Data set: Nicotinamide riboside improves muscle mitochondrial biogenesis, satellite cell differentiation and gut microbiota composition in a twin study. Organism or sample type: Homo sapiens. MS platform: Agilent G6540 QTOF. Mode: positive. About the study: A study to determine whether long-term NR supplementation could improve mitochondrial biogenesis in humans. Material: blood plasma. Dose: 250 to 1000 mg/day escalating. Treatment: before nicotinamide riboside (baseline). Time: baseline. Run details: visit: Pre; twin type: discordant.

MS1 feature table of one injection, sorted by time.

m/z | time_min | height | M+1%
204.153 | 6.64 | 1.6e3 | -
136.112 | 6.64 | 7.7e2 | -
628.498 | 6.64 | 4.8e2 | -
138.057 | 6.64 | 3.8e2 | -
310.311 | 6.65 | 1.8e3 | -
302.020 | 6.65 | 5.2e2 | -
152.117 | 6.66 | 6.6e2 | -
428.336 | 6.66 | 6.0e2 | -
225.131 | 6.66 | 5.4e2 | -
724.980 | 6.67 | 7.7e2 | -
170.129 | 6.67 | 5.0e2 | -
425.366 | 6.67 | 4.6e2 | -
421.000 | 6.67 | 4.5e2 | -
365.103 | 6.67 | 4.2e2 | -
437.345 | 6.67 | 3.9e2 | -
358.367 | 6.67 | 3.8e2 | -
213.142 | 6.67 | 3.8e2 | -
157.061 | 6.68 | 1.3e3 | -
333.301 | 6.68 | 5.6e2 | -
389.974 | 6.68 | 5.3e2 | -
56.049 | 6.68 | 4.7e2 | -
344.013 | 6.68 | 4.7e2 | -
223.989 | 6.69 | 8.9e2 | -
244.193 | 6.69 | 7.4e2 | -
312.325 | 6.69 | 5.7e2 | -
345.024 | 6.69 | 5.7e2 | -
497.427 | 6.69 | 4.0e2 | -
421.998 | 6.70 | 5.3e2 | -
747.958 | 6.70 | 4.8e2 | 73
272.230 | 6.70 | 4.6e2 | -
227.174 | 6.71 | 1.1e3 | -
398.978 | 6.71 | 7.3e2 | -
565.566 | 6.71 | 5.8e2 | -
725.983 | 6.71 | 3.9e2 | -
428.383 | 6.71 | 3.9e2 | -
419.998 | 6.72 | 1.0e3 | -
726.980 | 6.72 | 4.4e2 | -
189.087 | 6.73 | 1.2e3 | -
585.073 | 6.73 | 8.3e2 | -
746.962 | 6.73 | 7.5e2 | -
167.011 | 6.73 | 6.0e2 | -
243.288 | 6.73 | 5.9e2 | -
584.066 | 6.73 | 5.4e2 | -
675.677 | 6.73 | 4.4e2 | -
123.055 | 6.73 | 4.2e2 | -
104.070 | 6.74 | 1.5e3 | -
563.090 | 6.74 | 1.3e3 | -
562.086 | 6.74 | 9.5e2 | -
223.986 | 6.74 | 7.7e2 | -
226.159 | 6.74 | 7.5e2 | -
595.045 | 6.74 | 7.3e2 | -
261.119 | 6.74 | 6.1e2 | -
617.026 | 6.74 | 5.6e2 | -
155.117 | 6.74 | 5.0e2 | -
702.535 | 6.74 | 3.9e2 | -
261.045 | 6.75 | 5.5e2 | -
424.977 | 6.75 | 4.4e2 | -
137.071 | 6.75 | 3.9e2 | -
199.129 | 6.76 | 4.6e2 | -
103.050 | 6.77 | 4.5e2 | -
378.323 | 6.77 | 4.2e2 | -
142.098 | 6.78 | 6.9e2 | -
380.337 | 6.79 | 1.0e3 | -
367.993 | 6.79 | 7.7e2 | -
707.492 | 6.79 | 4.5e2 | -
384.347 | 6.80 | 8.6e2 | -
222.114 | 6.80 | 8.2e2 | -
311.315 | 6.80 | 5.2e2 | -
453.400 | 6.80 | 3.9e2 | -
105.954 | 6.81 | 1.5e3 | -
185.056 | 6.81 | 8.1e2 | -
308.295 | 6.81 | 7.5e2 | -
272.234 | 6.81 | 5.6e2 | -
325.201 | 6.81 | 4.4e2 | -
424.000 | 6.81 | 4.1e2 | -
226.180 | 6.82 | 6.7e2 | -
149.023 | 6.82 | 5.3e2 | -
556.444 | 6.83 | 7.0e2 | 35
279.162 | 6.83 | 4.5e2 | -
322.285 | 6.83 | 4.5e2 | -
214.181 | 6.83 | 4.0e2 | -
266.221 | 6.83 | 3.9e2 | -
394.165 | 6.84 | 8.1e2 | 37
205.083 | 6.84 | 6.0e2 | -
193.142 | 6.85 | 6.6e2 | -
239.149 | 6.85 | 4.8e2 | -
210.159 | 6.85 | 4.6e2 | -
369.998 | 6.85 | 4.2e2 | -
153.138 | 6.85 | 3.8e2 | -
168.124 | 6.86 | 6.9e2 | -
316.323 | 6.86 | 5.4e2 | -
219.097 | 6.86 | 4.4e2 | -
439.381 | 6.87 | 7.3e2 | -
145.075 | 6.87 | 5.0e2 | -
203.064 | 6.87 | 4.1e2 | -
378.323 | 6.87 | 3.9e2 | -
357.252 | 6.88 | 6.5e2 | -
571.465 | 6.88 | 4.5e2 | -
707.489 | 6.88 | 4.4e2 | -
257.221 | 6.88 | 4.4e2 | -
